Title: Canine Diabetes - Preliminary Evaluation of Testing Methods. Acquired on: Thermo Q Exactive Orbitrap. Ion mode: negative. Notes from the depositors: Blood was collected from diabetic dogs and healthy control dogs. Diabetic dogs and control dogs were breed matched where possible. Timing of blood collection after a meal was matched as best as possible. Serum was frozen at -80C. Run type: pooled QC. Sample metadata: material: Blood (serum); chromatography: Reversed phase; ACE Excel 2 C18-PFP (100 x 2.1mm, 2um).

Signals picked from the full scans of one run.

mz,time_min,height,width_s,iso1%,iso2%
733.057,0.66,8.4e4,2,-,-
768.095,0.66,8.3e4,2,-,-
438.024,0.66,8.1e4,3,-,-
404.003,0.66,7.9e4,2,-,-
631.115,0.66,7.1e4,2,-,-
611.043,0.66,6.7e4,3,-,-
857.151,0.66,6.1e4,1,-,-
616.147,0.66,5.8e4,2,-,-
578.093,0.66,5.7e4,3,-,-
646.080,0.66,5.7e4,2,-,-
458.091,0.66,5.4e4,3,-,-
674.102,0.66,5.2e4,2,78,-
698.095,0.66,5.2e4,1,-,-
778.129,0.66,5.1e4,1,101,-
576.014,0.66,4.9e4,2,-,-
784.069,0.66,4.9e4,2,-,-
760.610,0.66,4.8e4,1,-,-
718.630,0.66,4.7e4,1,-,-
344.023,0.66,4.4e4,3,-,-
279.067,0.66,4.4e4,3,-,-
794.605,0.66,4.0e4,1,-,-
692.624,0.66,3.7e4,1,-,-
627.016,0.66,3.4e4,1,-,-
199.037,0.66,2.5e5,3,-,-
303.065,0.66,2.3e5,3,-,-
512.120,0.66,2.2e5,2,-,-
286.003,0.66,1.8e5,4,-,-
355.079,0.66,1.5e5,2,-,-
474.064,0.66,1.1e5,3,-,-
716.082,0.66,1.0e5,2,-,-
647.087,0.66,1.0e5,2,-,-
564.134,0.66,1.0e5,2,-,-
231.986,0.66,1.0e5,3,-,-
511.110,0.66,8.0e4,3,-,-
617.148,0.66,7.1e4,2,-,-
715.074,0.66,6.9e4,2,-,-
594.066,0.66,6.7e4,3,-,-
736.151,0.66,5.7e4,1,-,-
525.066,0.66,5.3e4,3,-,-
767.087,0.66,5.1e4,2,-,-
541.039,0.66,4.7e4,2,-,-
789.164,0.66,4.6e4,1,-,-
788.163,0.66,4.5e4,1,-,-
386.011,0.66,4.1e4,3,-,-
472.048,0.66,4.1e4,3,-,-
726.616,0.66,4.0e4,1,96,-
98.007,0.66,3.9e4,2,-,-
690.575,0.66,3.8e4,1,-,-
864.637,0.66,3.6e4,1,-,-
397.039,0.66,3.5e4,1,-,-
579.100,0.66,1.1e5,3,-,-
737.151,0.66,7.7e4,2,-,-
804.136,0.66,7.5e4,2,60,-
473.051,0.66,6.3e4,3,-,-
510.107,0.66,5.6e4,2,-,-
563.126,0.66,5.6e4,2,-,-
751.115,0.66,5.2e4,2,-,-
819.103,0.66,4.2e4,1,-,-
683.130,0.66,4.1e4,2,-,-
640.608,0.66,3.8e4,1,-,-
838.628,0.66,3.3e4,1,-,-
302.050,0.67,1.8e5,3,-,-
353.048,0.67,1.4e5,4,-,-
354.063,0.67,1.0e5,3,-,-
411.098,0.67,6.0e4,2,-,-
404.062,0.67,5.0e4,3,-,-
249.035,0.67,1.5e5,3,-,-
355.063,0.67,1.4e5,3,-,-
192.015,0.67,5.8e4,4,-,-
362.117,0.67,5.7e4,2,-,-
403.047,0.67,4.1e4,3,-,-
265.010,0.67,3.5e4,3,-,-
242.024,0.67,3.4e4,3,-,-
295.026,0.67,2.7e5,4,-,-
301.035,0.67,2.3e5,4,-,-
339.017,0.67,1.7e5,4,-,-
175.040,0.67,1.2e5,4,-,-
407.077,0.67,1.2e5,3,-,-
243.025,0.67,1.1e5,4,-,-
421.035,0.67,9.9e4,3,-,-
300.034,0.67,8.9e4,4,-,-
125.007,0.67,8.4e4,6,-,-
479.010,0.67,8.3e4,4,-,-
405.060,0.67,8.1e4,3,-,-
352.048,0.67,6.7e4,3,-,-
256.982,0.67,6.1e4,2,-,-
367.007,0.67,4.8e4,1,-,-
190.009,0.67,4.2e4,2,-,-
414.130,0.67,4.1e4,1,-,-
326.077,0.67,3.9e4,1,-,-
274.063,0.67,3.7e4,2,-,-
248.021,0.67,3.4e4,2,-,-
382.006,0.68,1.4e5,4,-,-
191.010,0.68,1.3e5,4,-,-
324.119,0.68,1.1e5,2,-,-
241.010,0.68,9.5e4,3,-,-
138.997,0.68,9.5e4,2,-,-
345.025,0.68,9.1e4,4,-,-
376.132,0.68,8.3e4,2,-,-
375.998,0.68,8.3e4,2,-,-
212.084,0.68,8.0e4,2,-,-
485.020,0.68,7.9e4,4,-,-
197.008,0.68,7.9e4,4,-,-
294.026,0.68,7.8e4,4,-,-
310.104,0.68,7.6e4,2,-,-
349.052,0.68,7.5e4,2,-,-
383.111,0.68,7.0e4,1,-,-
184.007,0.68,6.5e4,5,-,-
288.079,0.68,5.1e4,1,-,-
380.079,0.68,5.1e4,1,-,-
401.065,0.68,4.9e4,1,-,-
152.018,0.68,4.7e4,2,-,-
293.011,0.68,4.3e4,4,-,-
340.092,0.68,4.3e4,1,-,-
264.097,0.68,4.2e4,1,-,-
428.146,0.68,4.2e4,1,-,-
207.005,0.68,4.0e4,1,-,-
399.084,0.68,3.9e4,1,-,-
484.020,0.68,3.4e4,1,-,-
493.984,0.68,3.4e4,1,-,-
237.005,0.68,2.7e5,5,-,-
155.029,0.68,1.8e5,2,-,-
272.105,0.68,1.5e5,2,-,-
114.002,0.68,1.4e5,2,-,-
242.013,0.68,1.2e5,4,-,-
331.096,0.68,9.6e4,2,-,-
258.089,0.68,9.2e4,2,-,-
276.052,0.68,8.1e4,2,-,-
178.034,0.68,8.1e4,2,-,-
328.065,0.68,7.3e4,2,-,-
196.007,0.68,6.9e4,2,-,-
314.997,0.68,6.6e4,4,-,-
312.090,0.68,5.9e4,1,-,-
313.012,0.68,5.3e4,2,-,-
365.026,0.68,4.8e4,2,-,-
324.964,0.68,4.2e4,2,-,-
279.994,0.68,2.3e5,2,-,-
279.082,0.68,2.0e5,2,-,-
297.038,0.68,1.4e5,2,-,-
260.076,0.68,1.2e5,1,-,-
308.989,0.68,1.0e5,2,-,-
93.995,0.68,9.1e4,2,-,-
160.070,0.68,6.3e4,2,-,-
119.015,0.68,5.7e4,4,-,-
154.970,0.68,4.3e4,5,-,-
381.159,0.68,4.2e4,1,-,-
188.995,0.68,4.2e4,1,-,-
329.080,0.68,4.1e4,1,-,-
222.050,0.68,4.0e4,2,-,-
344.954,0.68,4.0e4,2,-,-
211.985,0.68,3.3e4,1,-,-
208.063,0.69,2.3e5,1,-,-
103.015,0.69,2.1e5,4,-,-
277.131,0.69,1.4e5,1,-,-
189.999,0.69,1.4e5,3,-,-
323.072,0.69,1.2e5,2,-,-
224.039,0.69,1.1e5,2,-,-
126.021,0.69,9.3e4,2,-,-
329.145,0.69,7.5e4,1,-,-
295.055,0.69,7.3e4,1,-,-
155.048,0.69,6.7e4,1,-,-
341.028,0.69,5.2e4,1,-,-
121.030,0.69,5.1e4,7,-,-
347.070,0.69,5.0e4,1,-,-
264.081,0.69,4.9e4,1,-,-
236.004,0.69,4.7e4,3,-,-
345.119,0.69,4.6e4,1,-,-
344.905,0.69,4.0e4,1,-,-
224.117,0.69,3.9e4,1,-,-
154.991,0.69,3.9e4,1,-,-
391.972,0.69,3.6e4,4,-,-
327.001,0.69,3.5e4,1,-,-
306.114,0.69,1.3e5,1,-,-
299.087,0.69,1.2e5,1,-,-
148.983,0.69,1.1e5,2,-,-
317.063,0.69,8.9e4,1,-,-
188.000,0.69,6.5e4,2,-,-
146.020,0.69,6.5e4,2,-,-
354.178,0.69,6.4e4,1,-,-
276.968,0.69,6.3e4,2,-,-
292.941,0.69,5.8e4,2,-,-
215.088,0.69,5.5e4,2,-,-
293.106,0.69,5.3e4,1,-,-
102.020,0.69,5.2e4,2,-,-
122.008,0.69,5.0e4,1,-,-
335.019,0.69,4.9e4,1,-,-
74.024,0.69,4.5e4,2,-,-
280.048,0.69,4.5e4,1,-,-
226.019,0.69,4.5e4,1,-,-
242.066,0.69,4.4e4,1,-,-
192.973,0.69,4.4e4,1,-,-
270.110,0.69,4.1e4,1,-,-
268.943,0.69,3.9e4,1,-,-
339.045,0.69,3.8e4,1,-,-
226.068,0.69,3.6e4,1,-,-
236.065,0.69,3.5e4,2,-,-
290.136,0.70,2.0e5,1,-,-
148.955,0.70,1.9e5,3,-,-
218.963,0.70,1.9e5,1,-,-
190.052,0.70,1.7e5,1,-,-
92.007,0.70,1.5e5,17,-,-
243.041,0.70,1.1e5,2,-,-
269.108,0.70,1.1e5,1,-,-
316.014,0.70,1.0e5,1,-,-
241.092,0.70,1.0e5,1,-,-
240.927,0.70,6.9e4,1,-,-
402.929,0.70,5.9e4,2,-,-
370.868,0.70,5.3e4,2,-,-
329.126,0.70,5.1e4,1,-,-
99.020,0.70,5.0e4,2,-,-
258.039,0.70,4.8e4,1,-,-
292.891,0.70,4.7e4,1,-,-
248.090,0.70,4.4e4,1,-,-
284.939,0.70,4.0e4,1,-,-
173.957,0.70,4.0e4,1,-,-
235.058,0.70,3.9e4,1,-,-
204.957,0.70,3.8e4,2,-,-
295.968,0.70,3.8e4,2,-,-
158.979,0.70,3.6e4,1,-,-
144.992,0.70,3.3e4,1,-,-
228.960,0.70,2.4e5,3,-,-
277.113,0.70,2.1e5,1,-,-
184.044,0.70,2.0e5,1,-,-
188.913,0.70,1.9e5,1,-,-
114.020,0.70,1.6e5,3,-,-
140.986,0.70,1.6e5,1,-,-
191.995,0.70,1.5e5,1,-,-
263.099,0.70,1.2e5,2,-,-
321.103,0.70,1.0e5,1,-,-
206.026,0.70,9.2e4,1,-,-
331.988,0.70,7.6e4,1,-,-
88.899,0.70,7.3e4,2,-,-
275.089,0.70,7.2e4,1,-,-
340.931,0.70,6.1e4,2,-,-
234.042,0.70,5.9e4,1,-,-
262.953,0.70,5.6e4,2,-,-
297.972,0.70,5.6e4,2,-,-
278.930,0.70,5.2e4,1,-,-
328.906,0.70,4.9e4,1,-,-
131.083,0.70,4.7e4,2,-,-
288.950,0.70,4.4e4,1,-,-
115.999,0.70,4.4e4,3,-,-
219.010,0.70,4.4e4,1,-,-
250.015,0.70,3.8e4,1,-,-
116.035,0.70,3.6e4,1,-,-
226.103,0.70,2.4e5,3,14,-
353.095,0.70,1.8e5,2,-,-
218.946,0.70,1.6e5,2,-,-
231.955,0.70,1.6e5,2,-,-
244.008,0.70,1.4e5,2,-,-
262.936,0.70,1.4e5,2,-,-
89.010,0.70,1.4e5,4,-,-
256.955,0.70,1.3e5,2,-,-
200.018,0.70,1.3e5,1,-,-
210.932,0.70,1.3e5,1,-,-
322.898,0.70,1.0e5,2,-,-
400.897,0.70,9.2e4,2,34,-
255.030,0.70,8.9e4,1,-,-
228.078,0.70,8.3e4,2,-,-
312.943,0.70,8.1e4,2,-,-
198.936,0.70,6.9e4,2,-,-
293.087,0.70,6.7e4,1,-,-
201.969,0.70,6.6e4,3,-,-
253.966,0.70,6.1e4,1,-,-
254.940,0.70,5.9e4,1,-,-
144.923,0.70,5.5e4,1,-,-
271.004,0.70,5.5e4,1,-,-
418.905,0.70,5.5e4,2,-,-
170.065,0.70,5.4e4,1,-,-
215.982,0.70,5.2e4,1,-,-
228.940,0.70,4.6e4,2,-,-
356.122,0.70,4.0e4,1,-,-
117.019,0.70,3.9e4,2,-,-
266.991,0.71,1.3e5,1,-,-
312.997,0.71,1.2e5,1,-,-
249.022,0.71,1.2e5,1,-,-
79.957,0.71,8.8e4,2,-,-
88.901,0.71,7.1e4,3,-,-
263.053,0.71,6.5e4,1,-,-
435.996,0.71,4.2e4,1,-,-
128.981,0.71,4.2e4,4,-,-
214.003,0.71,2.6e5,2,-,-
310.981,0.71,2.5e5,1,12,-
165.992,0.71,2.0e5,1,-,-
406.954,0.71,1.8e5,1,24,-
350.114,0.71,1.4e5,1,-,-
180.900,0.71,1.1e5,1,-,-
222.935,0.71,1.1e5,3,-,-
316.986,0.71,1.0e5,2,-,-
104.954,0.71,9.5e4,1,-,-
115.004,0.71,8.6e4,2,-,-
116.026,0.71,8.6e4,2,-,-
437.045,0.71,7.8e4,1,-,-
167.989,0.71,7.8e4,1,-,-
129.019,0.71,7.2e4,2,-,-
320.020,0.71,7.2e4,1,-,-
88.040,0.71,7.1e4,2,-,-
354.021,0.71,6.5e4,1,-,-
176.012,0.71,6.3e4,1,-,-
136.910,0.71,6.2e4,1,-,-
337.077,0.71,5.7e4,1,-,-
341.945,0.71,5.2e4,1,-,-
279.027,0.71,5.0e4,1,-,-
218.048,0.71,4.3e4,2,-,-
422.959,0.71,4.3e4,1,-,-
101.024,0.71,4.3e4,3,-,-
400.977,0.71,4.1e4,1,-,-
221.927,0.71,3.9e4,1,-,-
455.001,0.71,3.3e4,1,-,-
178.884,0.71,2.5e5,1,-,-
181.966,0.71,2.3e5,1,-,-
174.015,0.71,2.0e5,1,-,-
322.971,0.71,1.9e5,1,-,-
173.009,0.71,1.8e5,1,-,-
134.994,0.71,1.4e5,2,-,-
267.084,0.71,1.1e5,1,-,-
186.965,0.71,1.1e5,2,-,-
132.970,0.71,1.0e5,3,-,-
170.871,0.71,9.6e4,1,-,-
211.078,0.71,9.4e4,1,-,-
89.075,0.71,9.2e4,3,-,-
348.876,0.71,8.8e4,2,-,-
286.912,0.71,7.6e4,2,-,-
389.090,0.71,7.4e4,1,-,-
180.881,0.71,7.2e4,1,-,-
245.983,0.71,6.3e4,2,-,-
126.011,0.71,6.2e4,2,-,-
85.029,0.71,6.1e4,1,-,-
172.868,0.71,5.6e4,1,-,-
126.881,0.71,5.3e4,1,-,-
479.085,0.71,4.9e4,1,-,-
130.957,0.71,4.8e4,2,-,-
266.945,0.71,4.7e4,2,-,-
438.933,0.71,4.6e4,1,-,-
191.296,0.71,4.6e4,1,-,-
346.013,0.71,4.2e4,1,-,-
149.009,0.71,3.5e4,1,-,-
310.995,0.72,2.5e5,2,-,-
209.081,0.72,2.4e5,2,-,-
189.989,0.72,2.3e5,2,-,-
430.962,0.72,1.9e5,2,17,-
384.063,0.72,1.8e5,1,18,-
239.008,0.72,1.8e5,2,-,-
304.025,0.72,1.7e5,1,-,-
346.879,0.72,1.7e5,2,-,-
130.051,0.72,1.4e5,3,-,-
369.997,0.72,8.8e4,1,-,-
368.923,0.72,7.6e4,1,-,-
183.963,0.72,6.9e4,2,-,-
217.988,0.72,6.4e4,1,-,-
372.013,0.72,6.0e4,1,-,-
244.911,0.72,5.7e4,1,-,-
214.861,0.72,5.5e4,1,-,-
176.936,0.72,5.4e4,2,-,-
222.945,0.72,4.9e4,3,-,-
531.080,0.72,4.6e4,1,-,-
194.928,0.72,4.0e4,1,-,-
323.947,0.72,3.6e4,1,-,-
129.972,0.72,3.3e4,1,-,-
76.954,0.72,2.2e5,3,-,-
334.036,0.72,1.9e5,1,18,-
332.968,0.72,1.6e5,2,-,-
283.058,0.72,1.4e5,1,-,-
407.005,0.72,8.0e4,2,-,-
191.986,0.72,7.6e4,2,-,-
205.954,0.72,7.2e4,1,-,-
259.974,0.72,6.9e4,2,-,-
312.956,0.72,6.7e4,1,-,-
432.915,0.72,5.6e4,1,-,-
452.945,0.72,5.2e4,1,-,-
262.972,0.72,4.9e4,1,-,-
230.936,0.72,4.5e4,2,-,-
267.003,0.72,3.7e4,2,-,-
166.933,0.72,1.3e5,2,-,-
168.949,0.72,1.3e5,2,-,-
130.925,0.72,1.1e5,3,-,-
178.834,0.72,1.0e5,2,-,-
186.915,0.72,4.1e4,2,-,-
231.978,0.73,2.6e5,2,-,-
278.980,0.73,2.5e5,2,-,-
258.971,0.73,1.7e5,2,-,-
328.971,0.73,1.3e5,3,-,-
346.036,0.73,1.3e5,2,-,-
210.972,0.73,1.2e5,1,-,-
172.830,0.73,1.1e5,3,-,-
260.970,0.73,1.1e5,2,-,-
168.025,0.73,1.0e5,2,-,-
293.997,0.73,8.9e4,1,-,-
158.920,0.73,8.8e4,2,-,-
277.983,0.73,6.8e4,1,-,-
290.926,0.73,5.5e4,1,-,-
288.004,0.73,5.4e4,1,-,-
168.930,0.73,5.0e4,3,-,-
174.828,0.73,4.8e4,2,-,-
157.863,0.73,4.2e4,2,-,-
209.976,0.73,3.9e4,1,-,-
380.913,0.73,3.8e4,2,-,-
180.831,0.73,3.6e4,1,-,-
216.020,0.73,1.8e5,1,-,-
289.001,0.73,1.8e5,1,-,-
